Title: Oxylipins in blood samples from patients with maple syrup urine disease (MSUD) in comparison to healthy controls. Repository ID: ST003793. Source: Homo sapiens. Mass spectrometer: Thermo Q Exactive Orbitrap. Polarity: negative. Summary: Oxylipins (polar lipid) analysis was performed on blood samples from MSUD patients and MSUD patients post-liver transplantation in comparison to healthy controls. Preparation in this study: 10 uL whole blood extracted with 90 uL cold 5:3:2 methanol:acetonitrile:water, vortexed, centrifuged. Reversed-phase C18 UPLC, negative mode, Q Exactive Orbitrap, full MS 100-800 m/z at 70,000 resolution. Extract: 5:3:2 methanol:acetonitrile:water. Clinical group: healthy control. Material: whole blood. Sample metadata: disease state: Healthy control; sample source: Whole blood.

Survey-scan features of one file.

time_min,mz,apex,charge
1.98,443.920,6.9e4,-
1.98,532.197,6.8e4,-
1.98,495.083,6.3e4,-
1.98,222.932,5.6e4,-
1.98,455.110,5.3e4,-
1.98,120.953,5.1e4,-
1.98,165.836,1.1e5,-
1.98,163.839,1.1e5,-
1.98,469.140,1.0e5,-
1.98,152.977,5.5e4,-
1.98,490.187,5.5e4,-
1.99,535.216,9.6e4,-
1.99,275.018,5.1e4,-
1.99,158.924,4.8e4,-
1.99,348.998,4.8e4,-
2.00,161.045,2.8e5,-
2.00,119.049,1.8e5,-
2.00,273.125,1.0e5,-
2.00,229.017,9.6e4,-
2.00,450.192,8.8e4,-
2.00,287.938,5.5e4,-
2.00,150.946,8.2e4,-
2.00,246.886,7.7e4,-
2.00,216.853,6.5e4,-
2.00,216.918,5.3e4,-
2.01,228.088,1.2e5,-
2.01,323.885,1.1e5,-
2.01,518.219,1.0e5,-
2.01,509.096,7.4e4,-
2.01,242.997,6.6e4,-
2.01,180.859,5.3e4,-
2.01,185.042,4.6e4,-
2.01,376.043,4.6e4,-
2.01,307.907,4.4e4,-
2.01,152.034,3.6e5,-
2.01,165.018,5.5e4,-
2.01,142.924,4.8e4,-
2.01,155.107,4.6e4,-
2.02,499.187,1.1e5,-
2.02,140.034,4.5e4,-
2.02,168.066,4.5e4,-
2.02,156.915,4.4e4,-
2.03,166.923,1.9e5,-
2.03,148.918,1.7e5,-
2.03,114.055,9.8e4,-
2.03,153.946,7.0e4,-
2.03,174.886,6.8e4,-
2.03,170.832,5.2e4,-
2.03,198.885,5.0e4,-
2.03,167.978,4.8e4,-
2.03,126.929,4.6e4,-
2.03,164.071,1.4e5,-
2.04,206.967,4.7e4,-
2.04,272.089,1.0e5,-
2.04,510.182,8.2e4,-
2.04,514.186,7.0e4,-
2.04,146.024,5.1e4,-
2.04,164.034,4.9e4,-
2.04,102.932,4.5e4,-
2.05,617.737,2.3e5,2
2.05,306.060,8.2e4,-
2.05,100.003,4.5e4,-
2.06,343.140,3.0e5,1
2.06,217.017,2.5e5,-
2.06,483.162,7.1e4,-
2.06,462.185,6.3e4,-
2.06,245.012,4.5e4,-
2.06,151.039,2.3e5,-
2.06,202.108,5.4e4,-
2.07,482.158,3.5e5,-
2.07,405.177,1.0e5,-
2.07,544.129,4.9e4,-
2.08,492.203,4.4e5,1
2.08,141.091,1.5e5,-
2.08,558.143,7.5e4,-
2.08,307.080,7.3e4,-
2.08,225.069,6.7e4,-
2.08,118.058,5.3e4,-
2.08,550.146,4.8e4,-
2.08,345.156,6.0e4,-
2.09,209.079,3.3e5,-
2.09,125.096,1.8e5,-
2.09,476.209,1.1e5,-
2.09,328.059,1.1e5,-
2.09,135.044,1.1e5,-
2.09,315.099,7.6e4,-
2.09,216.124,7.1e4,-
2.09,271.050,5.2e4,-
2.09,200.880,5.0e4,-
2.09,516.134,4.9e4,-
2.10,454.163,3.1e5,1
2.10,528.202,9.4e4,-
2.10,363.120,5.8e4,-
2.10,530.147,5.5e4,-
2.10,307.907,4.6e4,-
2.10,113.059,4.5e4,-
2.10,549.232,4.5e4,-
2.10,419.146,7.7e4,-
2.10,153.091,5.4e4,-
2.10,161.885,4.7e4,-
2.11,245.139,1.7e5,-
2.11,343.086,9.1e4,-
2.11,475.195,2.5e5,-
2.11,297.135,2.4e5,1
2.11,175.097,1.9e5,-
2.11,333.111,6.2e4,-
2.12,242.043,4.9e4,-
2.12,376.044,4.5e4,-
2.13,174.055,1.2e5,-
2.13,130.065,8.6e4,-
2.13,257.102,6.8e4,-
2.13,156.102,6.1e4,-
2.13,160.975,2.1e5,-
2.13,496.174,1.4e5,-
2.13,145.050,1.4e5,-
2.13,127.039,8.0e4,-
2.13,240.088,6.7e4,-
2.13,181.086,6.3e4,-
2.13,113.988,6.2e4,-
2.13,315.145,5.1e4,-
2.13,304.061,5.1e4,-
2.13,231.931,4.8e4,-
2.14,224.062,3.1e5,-
2.14,201.022,2.8e5,-
2.14,474.156,1.6e5,-
2.14,524.300,5.6e4,-
2.15,417.131,8.7e4,-
2.15,141.055,5.1e4,-
2.15,137.023,2.4e5,-
2.15,483.913,5.8e4,-
2.15,608.310,5.5e4,-
2.15,259.119,5.3e4,-
2.16,211.046,1.8e5,-
2.16,194.045,1.7e5,-
2.16,349.202,7.9e4,-
2.16,359.990,7.6e4,-
2.16,286.970,5.6e4,-
2.16,328.904,5.3e4,-
2.16,182.045,4.7e4,-
2.16,582.269,4.4e4,-
2.16,165.040,1.4e5,-
2.16,222.077,1.2e5,-
2.16,269.151,1.2e5,-
2.16,224.563,7.9e4,-
2.16,329.902,4.9e4,-
2.17,693.869,2.0e5,2
2.17,245.049,1.0e5,-
2.17,143.034,6.7e4,-
2.17,413.165,4.5e4,-
2.18,238.077,1.7e5,2
2.18,150.055,9.0e4,-
2.18,301.166,7.8e4,-
2.18,375.167,7.3e4,-
2.18,200.092,6.9e4,-
2.18,678.209,5.6e4,-
2.18,541.266,4.2e5,1
2.18,381.107,2.2e5,1
2.18,135.049,2.2e5,-
2.18,243.124,1.9e5,-
2.18,160.975,1.8e5,-
2.18,208.061,7.5e4,-
2.18,375.120,5.9e4,-
2.18,227.092,5.7e4,-
2.18,132.980,5.4e4,-
2.18,261.135,5.1e4,-
2.18,129.091,5.1e4,-
2.18,190.087,4.5e4,-
2.18,652.311,4.4e4,-
2.19,331.130,4.3e5,1
2.19,329.115,1.2e5,-
2.19,500.208,1.0e5,-
2.19,288.128,8.9e4,-
2.19,234.077,5.7e4,-
2.19,399.118,7.7e4,-
2.20,383.154,3.4e5,1
2.20,377.136,1.4e5,-
2.20,610.190,6.7e4,-
2.20,452.193,5.8e4,-
2.21,335.650,6.0e4,-
2.21,164.943,4.5e4,-
2.21,112.050,1.8e5,-
2.21,155.070,1.3e5,-
2.21,387.185,9.1e4,-
2.21,299.104,6.9e4,-
2.21,243.033,6.5e4,-
2.22,138.018,1.2e5,-
2.22,127.039,8.1e4,-
2.22,527.250,6.6e4,-
2.22,116.924,6.5e4,-
2.22,490.187,6.4e4,-
2.22,203.128,6.2e4,-
2.22,345.110,4.8e4,-
2.22,610.693,4.5e4,-
2.22,285.135,4.4e4,-
2.22,502.187,1.3e5,-
2.22,574.241,8.5e4,-
2.22,275.150,7.4e4,-
2.22,411.118,7.0e4,-
2.22,198.040,5.7e4,-
2.22,225.069,5.5e4,-
